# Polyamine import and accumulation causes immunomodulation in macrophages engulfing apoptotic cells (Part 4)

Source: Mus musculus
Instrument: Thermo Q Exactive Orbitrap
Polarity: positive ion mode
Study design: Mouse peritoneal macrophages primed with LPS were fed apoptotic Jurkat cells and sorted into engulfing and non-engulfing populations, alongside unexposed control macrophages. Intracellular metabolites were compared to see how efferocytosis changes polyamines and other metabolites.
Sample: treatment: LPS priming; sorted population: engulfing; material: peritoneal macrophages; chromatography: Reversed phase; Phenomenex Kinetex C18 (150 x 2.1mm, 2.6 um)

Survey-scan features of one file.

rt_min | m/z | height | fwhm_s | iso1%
1.87 | 121.101 | 1.1e5 | 13 | -
1.87 | 179.106 | 9.9e4 | 9 | -
1.87 | 169.170 | 9.4e4 | 10 | -
1.87 | 140.107 | 8.8e4 | 4 | -
1.87 | 122.097 | 8.3e4 | 7 | -
1.87 | 179.070 | 8.1e4 | 2 | -
1.87 | 110.519 | 6.6e4 | 9 | -
1.87 | 152.047 | 5.8e4 | 4 | -
1.87 | 211.169 | 5.8e4 | 3 | -
1.87 | 230.174 | 4.6e5 | 2 | -
1.87 | 212.164 | 3.4e5 | 5 | -
1.87 | 201.148 | 1.5e5 | 4 | -
1.87 | 494.323 | 1.4e5 | 5 | -
1.87 | 132.032 | 1.3e5 | 9 | -
1.87 | 349.257 | 1.2e5 | 3 | -
1.87 | 146.060 | 1.0e5 | 2 | -
1.87 | 83.045 | 6.4e4 | 7 | -
1.88 | 185.114 | 6.4e5 | 2 | -
1.88 | 331.208 | 1.9e5 | 2 | -
1.88 | 77.043 | 1.6e5 | 77 | -
1.88 | 391.284 | 6.3e4 | 4 | -
1.88 | 118.065 | 6.7e5 | 4 | -
1.88 | 544.339 | 5.3e5 | 4 | 34
1.88 | 89.069 | 4.9e5 | 8 | -
1.88 | 110.522 | 4.8e5 | 6 | -
1.88 | 89.507 | 4.0e5 | 12 | -
1.88 | 229.140 | 2.7e5 | 2 | -
1.88 | 158.964 | 2.6e5 | 2 | -
1.88 | 327.216 | 2.3e5 | 2 | -
1.88 | 127.112 | 2.3e5 | 5 | -
1.88 | 223.130 | 2.2e5 | 2 | -
1.88 | 80.949 | 2.1e5 | 2 | -
1.88 | 199.990 | 1.3e5 | 3 | -
1.88 | 522.354 | 1.3e5 | 7 | -
1.88 | 279.018 | 1.2e5 | 3 | -
1.88 | 469.257 | 1.2e5 | 3 | -
1.88 | 367.208 | 1.1e5 | 4 | -
1.88 | 134.530 | 1.1e5 | 9 | -
1.88 | 104.024 | 8.3e4 | 1 | -
1.88 | 167.042 | 7.2e4 | 2 | -
1.88 | 440.223 | 7.1e4 | 3 | -
1.88 | 245.099 | 5.9e4 | 2 | -
1.88 | 243.158 | 5.7e4 | 3 | -
1.88 | 85.048 | 5.5e4 | 3 | -
1.89 | 98.985 | 5.3e5 | 3 | -
1.89 | 205.060 | 3.8e5 | 2 | -
1.89 | 367.237 | 3.4e5 | 2 | 27
1.89 | 217.104 | 2.9e5 | 3 | -
1.89 | 228.135 | 2.6e5 | 3 | -
1.89 | 111.081 | 1.9e5 | 12 | -
1.89 | 127.016 | 1.4e5 | 3 | -
1.89 | 253.143 | 9.7e4 | 7 | -
1.89 | 315.263 | 9.6e4 | 3 | -
1.89 | 149.060 | 6.0e4 | 2 | -
1.89 | 140.011 | 5.0e5 | 3 | -
1.89 | 155.046 | 4.4e5 | 3 | -
1.89 | 400.763 | 7.7e4 | 3 | -
1.89 | 246.086 | 6.9e4 | 2 | -
1.89 | 197.164 | 5.6e4 | 2 | -
1.90 | 216.195 | 1.2e6 | 2 | 12
1.90 | 524.370 | 1.2e6 | 8 | 28
1.90 | 117.066 | 4.5e5 | 16 | -
1.90 | 438.297 | 2.6e5 | 6 | -
1.90 | 352.290 | 9.5e4 | 8 | -
1.90 | 467.258 | 9.4e4 | 3 | -
1.90 | 348.197 | 7.8e4 | 3 | -
1.90 | 199.169 | 7.2e4 | 5 | -
1.90 | 311.184 | 7.2e4 | 5 | -
1.90 | 253.179 | 6.3e4 | 6 | -
1.90 | 241.179 | 6.0e4 | 4 | -
1.90 | 164.070 | 5.0e4 | 4 | -
1.90 | 95.050 | 5.3e5 | 4 | -
1.90 | 186.221 | 3.8e5 | 3 | -
1.90 | 109.023 | 3.5e5 | 10 | -
1.90 | 335.105 | 3.3e5 | 2 | -
1.90 | 129.127 | 2.0e5 | 3 | -
1.90 | 160.042 | 2.0e5 | 2 | -
1.90 | 213.982 | 1.5e5 | 7 | -
1.90 | 367.131 | 1.4e5 | 2 | -
1.90 | 222.146 | 1.1e5 | 2 | -
1.90 | 176.070 | 1.0e5 | 2 | -
1.90 | 502.291 | 8.8e4 | 8 | -
1.90 | 265.161 | 7.9e4 | 3 | -
1.90 | 346.221 | 7.5e4 | 9 | -
1.90 | 181.158 | 7.5e4 | 2 | -
1.90 | 119.069 | 7.1e4 | 2 | -
1.90 | 153.127 | 6.2e4 | 5 | -
1.90 | 270.315 | 5.4e4 | 2 | -
1.90 | 163.148 | 5.3e4 | 2 | -
1.91 | 200.164 | 9.9e5 | 2 | 10
1.91 | 266.172 | 3.9e5 | 2 | -
1.91 | 196.016 | 2.8e5 | 12 | -
1.91 | 466.315 | 2.7e5 | 2 | -
1.91 | 332.330 | 2.6e5 | 6 | -
1.91 | 232.136 | 2.6e5 | 2 | -
1.91 | 162.091 | 2.4e5 | 4 | -
1.91 | 198.185 | 1.7e5 | 2 | -
1.91 | 258.206 | 1.7e5 | 3 | -
1.91 | 195.138 | 1.4e5 | 8 | -
1.91 | 496.338 | 1.3e5 | 8 | -
1.91 | 492.293 | 9.2e4 | 3 | -
1.91 | 159.149 | 8.9e4 | 9 | -
1.91 | 152.016 | 7.1e4 | 2 | -
1.91 | 108.056 | 6.3e4 | 2 | -
1.91 | 785.650 | 5.9e4 | 6 | -
1.92 | 167.154 | 2.3e5 | 11 | -
1.92 | 144.138 | 1.9e5 | 4 | -
1.92 | 274.273 | 1.1e5 | 9 | -
1.92 | 333.334 | 1.1e5 | 4 | -
1.92 | 384.294 | 1.1e5 | 2 | -
1.92 | 317.279 | 1.0e5 | 1 | -
1.92 | 219.056 | 1.0e5 | 4 | -
1.92 | 272.185 | 8.9e4 | 8 | -
1.92 | 195.160 | 7.6e4 | 2 | -
1.92 | 163.097 | 5.9e4 | 4 | -
1.92 | 378.247 | 5.2e4 | 3 | -
1.92 | 234.148 | 5.0e4 | 2 | -
1.92 | 180.174 | 5.0e4 | 2 | -
1.92 | 250.146 | 3.9e4 | 3 | -
1.92 | 289.248 | 1.1e6 | 2 | 18
1.92 | 405.283 | 2.5e5 | 3 | -
1.92 | 245.222 | 2.5e5 | 3 | -
1.92 | 257.222 | 1.3e5 | 2 | -
1.92 | 207.124 | 9.4e4 | 3 | -
1.92 | 464.312 | 9.2e4 | 5 | -
1.92 | 79.022 | 7.8e4 | 10 | -
1.92 | 364.268 | 6.6e4 | 5 | -
1.92 | 790.557 | 6.0e4 | 7 | -
1.92 | 136.087 | 5.7e4 | 4 | -
1.92 | 193.122 | 4.7e4 | 4 | -
1.92 | 268.175 | 4.7e4 | 6 | -
1.92 | 430.279 | 4.6e4 | 3 | -
1.93 | 81.045 | 5.8e5 | 11 | -
1.93 | 450.341 | 3.9e5 | 3 | 23
1.93 | 422.310 | 2.9e5 | 2 | 26
1.93 | 95.061 | 2.5e5 | 10 | -
1.93 | 813.682 | 2.3e5 | 7 | -
1.93 | 85.068 | 2.1e5 | 6 | -
1.93 | 387.273 | 1.9e5 | 3 | -
1.93 | 130.533 | 1.7e5 | 8 | -
1.93 | 83.083 | 1.3e5 | 2 | -
1.93 | 216.141 | 1.1e5 | 4 | -
1.93 | 790.620 | 9.9e4 | 8 | -
1.93 | 261.253 | 9.6e4 | 2 | -
1.93 | 427.266 | 9.3e4 | 3 | -
1.93 | 390.247 | 7.8e4 | 3 | -
1.93 | 306.190 | 7.6e4 | 3 | -
1.93 | 83.075 | 7.3e4 | 4 | -
1.93 | 303.263 | 7.1e4 | 3 | -
1.93 | 141.127 | 7.0e4 | 6 | -
1.93 | 356.242 | 6.3e4 | 4 | -
1.93 | 344.242 | 6.0e4 | 3 | -
1.93 | 348.237 | 6.0e4 | 3 | -
1.93 | 288.180 | 5.6e4 | 4 | -
1.93 | 430.388 | 5.4e4 | 4 | -
1.93 | 355.258 | 5.1e4 | 2 | -
1.93 | 330.263 | 4.8e4 | 4 | -
1.93 | 286.310 | 1.7e5 | 6 | -
1.93 | 300.216 | 1.2e5 | 3 | -
1.93 | 334.222 | 1.1e5 | 5 | -
1.93 | 302.232 | 1.0e5 | 5 | -
1.93 | 192.101 | 9.7e4 | 1 | -
1.93 | 327.179 | 9.5e4 | 3 | -
1.93 | 179.063 | 9.2e4 | 9 | -
1.93 | 83.042 | 8.9e4 | 4 | -
1.93 | 115.075 | 7.5e4 | 1 | -
1.93 | 406.278 | 7.4e4 | 3 | -
1.93 | 675.541 | 5.6e4 | 4 | -
1.93 | 241.143 | 5.2e4 | 4 | -
1.93 | 267.158 | 4.6e4 | 3 | -
1.93 | 227.200 | 4.3e4 | 3 | -
1.94 | 232.190 | 4.0e5 | 2 | -
1.94 | 570.354 | 1.7e5 | 3 | 45
1.94 | 219.137 | 8.1e4 | 2 | -
1.94 | 288.632 | 7.7e4 | 1 | -
1.94 | 316.247 | 7.6e4 | 4 | -
1.94 | 178.122 | 6.5e4 | 3 | -
1.94 | 724.525 | 6.5e4 | 6 | -
1.94 | 94.066 | 6.2e4 | 4 | -
1.94 | 138.995 | 6.0e4 | 6 | -
1.94 | 155.143 | 5.8e4 | 5 | -
1.94 | 358.258 | 5.7e4 | 5 | -
1.94 | 314.232 | 5.6e4 | 5 | -
1.94 | 137.107 | 4.8e4 | 4 | -
1.94 | 146.980 | 2.7e5 | 12 | -
1.94 | 255.158 | 1.7e5 | 3 | -
1.94 | 211.180 | 1.6e5 | 2 | -
1.94 | 343.285 | 1.3e5 | 7 | 44
1.94 | 239.163 | 1.1e5 | 8 | -
1.94 | 346.258 | 1.0e5 | 9 | -
1.94 | 542.320 | 8.9e4 | 2 | -
1.94 | 733.555 | 8.4e4 | 8 | -
1.94 | 84.062 | 7.5e4 | 4 | -
1.94 | 358.294 | 5.9e4 | 5 | -
1.94 | 814.630 | 5.8e4 | 4 | -
1.94 | 122.097 | 5.6e4 | 3 | -
1.94 | 177.148 | 5.2e4 | 2 | -
1.94 | 257.174 | 4.7e4 | 2 | -
1.94 | 360.273 | 4.5e4 | 5 | -
1.95 | 246.242 | 1.1e6 | 2 | 14
